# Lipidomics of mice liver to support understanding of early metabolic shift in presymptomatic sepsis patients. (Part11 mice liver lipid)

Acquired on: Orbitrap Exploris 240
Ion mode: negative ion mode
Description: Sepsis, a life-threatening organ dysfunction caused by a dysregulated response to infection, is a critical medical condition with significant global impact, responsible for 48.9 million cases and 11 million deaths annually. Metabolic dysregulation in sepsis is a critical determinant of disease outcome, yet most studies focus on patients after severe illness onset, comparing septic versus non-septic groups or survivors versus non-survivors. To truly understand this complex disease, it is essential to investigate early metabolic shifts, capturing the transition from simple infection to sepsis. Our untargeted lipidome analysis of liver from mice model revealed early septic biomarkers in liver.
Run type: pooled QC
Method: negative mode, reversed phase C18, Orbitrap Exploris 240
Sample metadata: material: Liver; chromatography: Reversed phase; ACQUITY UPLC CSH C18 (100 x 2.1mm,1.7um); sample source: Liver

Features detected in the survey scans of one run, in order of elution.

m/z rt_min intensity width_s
890.552 6.91 2.4e5 7
812.535 6.91 7.8e4 7
204.974 6.92 2.2e5 23
502.137 6.93 1.9e5 21
229.874 6.93 1.5e5 22
261.892 6.93 1.4e5 20
239.949 6.93 1.3e5 19
271.921 6.93 9.9e4 11
952.524 6.94 1.1e5 8
786.564 6.95 1.1e5 10
211.949 6.95 8.5e4 26
341.049 6.96 4.2e5 22
494.245 6.96 3.3e5 43
313.054 6.96 9.4e4 22
248.960 6.96 9.2e4 25
228.960 6.97 2.5e5 25
879.585 6.97 2.3e5 9
271.007 6.97 1.9e5 24
254.957 6.97 1.7e5 21
306.937 6.97 1.5e5 24
257.955 6.97 8.1e4 11
467.189 6.97 8.0e4 14
535.289 6.97 7.8e4 21
347.020 6.97 7.3e4 20
788.523 6.99 1.8e5 7
308.908 6.99 8.7e4 24
960.535 6.99 7.6e4 10
1204.478 6.99 7.4e4 8
760.557 7.00 1.1e5 8
886.597 7.00 7.5e4 8
856.510 7.01 3.5e5 8
1006.533 7.01 3.4e5 9
918.481 7.01 2.2e5 8
744.497 7.01 1.6e5 7
924.498 7.01 1.5e5 9
1013.553 7.01 1.1e5 9
1142.508 7.01 1.0e5 11
274.960 7.01 8.4e4 19
893.564 7.01 8.1e4 10
543.224 7.01 7.4e4 11
348.984 7.01 7.3e4 22
866.546 7.02 2.2e5 8
1074.521 7.02 2.1e5 9
986.469 7.02 1.5e5 9
928.536 7.02 1.2e5 8
565.281 7.02 1.1e5 27
1054.456 7.02 8.3e4 9
836.581 7.05 3.0e5 9
750.504 7.05 1.6e5 7
773.581 7.06 1.9e5 9
902.591 7.07 9.2e4 8
837.584 7.08 1.6e5 9
502.859 7.08 9.5e4 21
310.931 7.10 1.6e5 19
248.900 7.10 1.1e5 19
263.889 7.10 8.1e4 20
434.872 7.11 1.1e5 20
294.885 7.11 9.7e4 20
947.177 7.11 7.4e4 21
219.845 7.12 4.5e5 20
848.581 7.12 1.9e5 11
255.822 7.12 1.2e5 19
221.842 7.13 3.2e5 21
896.089 7.13 2.8e5 5
205.840 7.13 2.6e5 11
207.837 7.13 2.3e5 13
906.118 7.13 2.0e5 7
215.868 7.13 1.9e5 18
217.866 7.13 1.4e5 11
229.921 7.13 1.1e5 13
212.911 7.13 9.5e4 7
209.834 7.13 7.9e4 10
810.565 7.14 3.9e5 9
288.936 7.14 2.1e5 21
378.918 7.14 1.3e5 20
321.904 7.14 7.5e4 20
576.863 7.14 7.3e4 13
242.943 7.15 3.6e5 21
844.531 7.15 3.2e5 9
440.889 7.15 1.9e5 20
372.901 7.15 1.8e5 19
508.876 7.15 1.4e5 11
859.198 7.15 1.3e5 7
701.297 7.15 1.2e5 6
570.846 7.15 1.1e5 17
912.520 7.15 1.1e5 18
766.514 7.15 1.0e5 9
906.501 7.16 1.8e5 9
790.538 7.16 1.2e5 7
938.176 7.16 7.2e4 5
937.176 7.17 7.3e4 5
257.819 7.19 1.3e5 19
492.109 7.20 9.6e4 19
494.106 7.20 9.4e4 19
1021.523 7.21 3.1e5 7
1151.481 7.21 1.4e5 5
736.492 7.21 1.3e5 7
1235.436 7.21 8.6e4 3
945.509 7.21 8.3e4 5
1083.495 7.22 3.7e5 7
554.479 7.22 2.3e5 5
983.518 7.22 2.2e5 7
943.507 7.22 2.1e5 5
622.466 7.22 1.7e5 5
686.308 7.22 1.7e5 5
1005.496 7.22 1.4e5 6
585.329 7.22 1.2e5 8
544.449 7.22 8.1e4 7
1001.519 7.23 2.9e5 6
818.157 7.23 1.2e5 7
1093.497 7.23 1.0e5 14
1167.447 7.23 8.9e4 6
999.528 7.23 8.6e4 5
1037.495 7.23 7.9e4 5
861.549 7.24 1.7e5 7
969.510 7.24 1.5e5 7
1099.462 7.24 1.3e5 6
817.158 7.24 1.3e5 6
985.472 7.24 8.7e4 6
895.154 7.24 7.5e4 7
911.525 7.25 1.6e5 10
786.564 7.25 1.3e5 9
1030.523 7.25 1.3e5 12
903.596 7.25 8.0e4 9
449.312 7.25 7.7e4 31
297.047 7.26 1.1e5 6
1013.491 7.26 8.6e4 11
760.513 7.27 3.3e5 9
1086.474 7.27 2.3e5 12
973.515 7.27 1.0e5 6
882.450 7.27 9.5e4 8
1042.481 7.27 7.7e4 20
940.539 7.28 2.7e5 10
978.507 7.28 1.5e5 15
896.488 7.28 1.4e5 10
1085.478 7.28 1.1e5 12
827.482 7.28 9.3e4 7
206.643 7.28 8.3e4 8
818.530 7.29 4.3e5 10
893.469 7.29 3.1e5 10
860.474 7.29 1.8e5 9
960.539 7.29 1.5e5 8
902.591 7.29 1.5e5 8
964.541 7.29 1.3e5 10
821.534 7.29 1.2e5 9
277.184 7.29 1.1e5 8
893.156 7.29 7.7e4 11
371.065 7.29 7.5e4 7
206.637 7.29 7.3e4 8
843.549 7.30 3.6e5 14
910.522 7.30 3.1e5 11
924.481 7.30 1.7e5 9
1014.481 7.30 1.1e5 15
1028.440 7.30 9.7e4 12
1022.423 7.30 9.1e4 10
960.453 7.32 2.3e5 12
761.516 7.32 1.5e5 10
239.060 7.32 1.4e5 10
766.534 7.32 1.3e5 7
820.466 7.32 1.2e5 12
974.489 7.32 1.2e5 19
947.501 7.32 1.1e5 10
878.523 7.33 4.6e5 10
1040.481 7.33 1.0e5 15
803.196 7.33 1.0e5 11
894.480 7.33 8.5e4 8
948.490 7.33 8.4e4 11
721.501 7.34 3.6e5 10
911.567 7.34 3.1e5 7
884.517 7.34 3.0e5 12
898.482 7.34 2.2e5 12
1031.535 7.34 1.5e5 11
1154.463 7.34 1.3e5 14
1008.530 7.34 9.5e4 12
1056.526 7.34 8.6e4 16
1046.494 7.34 7.7e4 10
966.470 7.34 7.4e4 5
946.495 7.35 2.0e5 12
961.456 7.35 1.4e5 12
897.556 7.35 1.1e5 10
1017.488 7.35 9.0e4 7
976.488 7.35 8.6e4 10
1108.469 7.35 8.6e4 7
1160.481 7.35 7.9e4 14
812.581 7.36 2.5e5 7
1092.493 7.36 2.1e5 14
952.505 7.36 1.1e5 13
796.529 7.37 1.6e5 8
910.616 7.37 1.3e5 7
225.897 7.38 1.3e5 6
229.874 7.38 1.3e5 7
239.903 7.38 1.2e5 9
207.837 7.38 9.9e4 7
211.949 7.38 7.7e4 9
720.497 7.39 4.3e5 8
502.138 7.39 1.4e5 9
239.949 7.39 1.4e5 7
512.166 7.39 1.3e5 18
440.888 7.39 1.2e5 7
215.868 7.39 1.2e5 5
217.866 7.39 9.7e4 7
205.840 7.39 8.7e4 5
229.920 7.39 8.1e4 5
944.464 7.39 7.4e4 7
565.281 7.39 7.3e4 10
814.500 7.40 2.6e5 7
607.328 7.40 2.0e5 12
465.247 7.40 1.2e5 10
304.914 7.41 4.5e5 10
228.960 7.41 2.2e5 11
254.957 7.41 1.4e5 7
204.974 7.41 1.4e5 10
310.931 7.41 7.6e4 5
347.021 7.41 7.4e4 12
212.946 7.41 7.2e4 9
252.996 7.42 2.2e5 9
242.943 7.42 1.9e5 8
593.345 7.42 1.8e5 5
221.842 7.42 1.6e5 7
288.936 7.42 1.5e5 8
504.135 7.42 1.2e5 7
758.513 7.42 1.2e5 8
548.204 7.42 7.5e4 5
492.109 7.42 7.3e4 5
219.845 7.43 2.8e5 7
922.569 7.43 1.2e5 12
1118.506 7.43 1.1e5 9
372.901 7.43 9.6e4 9
434.872 7.43 7.4e4 7
945.463 7.45 1.2e5 7
883.491 7.45 1.1e5 7
543.224 7.45 7.8e4 9
1050.521 7.46 2.6e5 8
877.474 7.46 2.5e5 8
972.497 7.46 8.8e4 16
815.505 7.47 3.9e5 9
962.468 7.47 3.3e5 7
842.546 7.47 2.9e5 9
896.184 7.47 2.4e5 6
659.354 7.47 2.1e5 5
1054.455 7.47 1.1e5 6
1030.457 7.47 1.1e5 10
916.472 7.47 1.0e5 7
930.479 7.47 9.8e4 5
845.485 7.47 8.2e4 5
845.547 7.47 8.0e4 8
798.565 7.48 1.4e5 9
661.352 7.48 1.3e5 7
955.452 7.48 1.2e5 7
868.486 7.48 1.0e5 5
933.105 7.48 9.5e4 4
951.180 7.48 8.3e4 3
861.499 7.48 7.3e4 3
792.143 7.49 2.5e5 8
786.528 7.49 2.0e5 8
903.150 7.49 1.8e5 7
908.496 7.49 1.5e5 9
848.484 7.49 1.4e5 10
734.535 7.49 1.3e5 8
606.491 7.49 1.1e5 8
651.492 7.49 1.1e5 8
847.481 7.49 8.9e4 20
875.158 7.49 7.6e4 6
982.533 7.50 4.8e5 10
650.458 7.50 4.4e5 11
744.562 7.50 4.3e5 9
815.178 7.50 3.9e5 7
694.471 7.50 3.8e5 5
820.155 7.50 3.6e5 7
988.543 7.50 2.9e5 16
900.499 7.50 2.8e5 7
669.383 7.50 2.5e5 7
986.469 7.50 2.3e5 9
904.150 7.50 1.7e5 8
674.504 7.50 1.7e5 7
925.500 7.50 1.6e5 9
869.565 7.50 1.4e5 10
772.528 7.50 1.4e5 9
492.361 7.50 1.4e5 25
1024.440 7.50 1.2e5 5
227.493 7.50 9.6e4 13
979.450 7.50 8.9e4 4
966.554 7.50 7.5e4 10
934.453 7.50 7.4e4 4
947.181 7.51 3.7e5 8
926.499 7.51 2.3e5 10
864.572 7.51 1.7e5 9
904.538 7.51 1.4e5 12
893.160 7.51 1.2e5 7
751.587 7.51 9.3e4 8
654.088 7.51 8.7e4 5
534.488 7.52 3.4e5 7
619.505 7.52 2.9e5 7
201.071 7.52 2.2e5 10
950.180 7.52 1.4e5 9
624.520 7.52 1.0e5 6
1048.438 7.52 1.0e5 7
861.187 7.52 7.7e4 6
671.100 7.52 7.3e4 6
924.496 7.53 2.5e5 13
821.154 7.53 2.2e5 6
1324.019 7.53 2.1e5 7
203.074 7.53 1.9e5 12
846.482 7.53 1.4e5 9
731.105 7.53 1.4e5 6
872.486 7.53 1.3e5 7
793.140 7.53 1.1e5 7
653.088 7.53 9.6e4 8
787.532 7.53 9.2e4 11
203.087 7.54 3.9e5 14
679.411 7.54 2.5e5 8
807.193 7.54 1.5e5 7
994.489 7.54 1.1e5 15
950.494 7.56 1.8e5 14
651.461 7.56 1.6e5 9
620.508 7.56 1.0e5 6
1018.485 7.57 1.3e5 12
685.151 7.57 1.2e5 6
203.082 7.58 1.6e5 14
836.541 7.59 2.5e5 8
989.494 7.59 9.7e4 9
815.542 7.59 8.4e4 8
1046.497 7.59 7.9e4 8
742.539 7.60 1.6e5 9
794.531 7.61 4.7e5 10
886.520 7.61 4.3e5 8
758.191 7.61 1.7e5 4
1007.533 7.61 1.6e5 12
948.490 7.61 1.2e5 10
200.643 7.61 8.7e4 8
1062.476 7.62 2.5e5 11
936.539 7.62 2.4e5 11
505.051 7.62 1.8e5 6
757.191 7.62 1.3e5 7
445.085 7.62 1.2e5 7
1131.466 7.62 1.1e5 9
993.485 7.62 1.0e5 14
939.479 7.62 1.0e5 8
222.028 7.62 8.1e4 18
916.540 7.63 3.2e5 11
593.122 7.63 2.2e5 9
954.508 7.63 2.0e5 11
594.123 7.63 1.6e5 8
837.544 7.63 1.5e5 9
876.574 7.63 1.4e5 9
951.497 7.63 1.2e5 10
1032.525 7.63 1.2e5 12
641.107 7.63 9.5e4 7
819.550 7.64 4.2e5 12
984.532 7.64 1.4e5 19
838.589 7.64 1.3e5 10
465.247 7.64 1.2e5 15
608.330 7.64 1.1e5 14
860.519 7.65 4.1e5 11
1068.494 7.65 3.0e5 10
922.496 7.65 2.7e5 11
887.529 7.65 2.5e5 10
1006.523 7.65 1.8e5 9
829.193 7.65 1.7e5 7
1063.480 7.65 1.6e5 9
830.194 7.65 1.5e5 5
873.555 7.65 1.4e5 10
1016.482 7.65 1.4e5 17
938.470 7.65 1.4e5 21
1084.467 7.65 1.2e5 9
1198.448 7.65 9.8e4 7
1061.475 7.65 9.6e4 7
1058.466 7.65 9.0e4 6
944.488 7.65 8.5e4 10
996.494 7.65 8.2e4 7
535.288 7.65 7.8e4 12
863.518 7.65 7.7e4 4
793.168 7.66 4.1e5 7
928.505 7.66 1.7e5 7
1130.463 7.66 1.6e5 10
955.516 7.66 1.3e5 10
1006.459 7.66 1.3e5 11
949.505 7.66 9.3e4 17
1022.496 7.66 7.9e4 10
347.020 7.66 7.3e4 13
871.183 7.67 2.9e5 7
990.480 7.67 1.7e5 9
902.113 7.68 2.5e5 8
862.517 7.68 1.4e5 8
892.083 7.68 1.3e5 5
820.187 7.68 1.2e5 5
222.985 7.68 7.8e4 12
271.007 7.70 1.9e5 12
229.874 7.70 1.1e5 12
271.921 7.70 8.4e4 10
956.518 7.70 8.0e4 12
688.492 7.71 1.6e5 9
228.960 7.72 2.8e5 11
204.974 7.72 2.5e5 10
254.957 7.72 1.8e5 9
824.542 7.72 1.5e5 9
766.539 7.72 7.5e4 9
1136.481 7.72 7.4e4 12
248.960 7.72 7.4e4 14
306.937 7.73 1.3e5 13
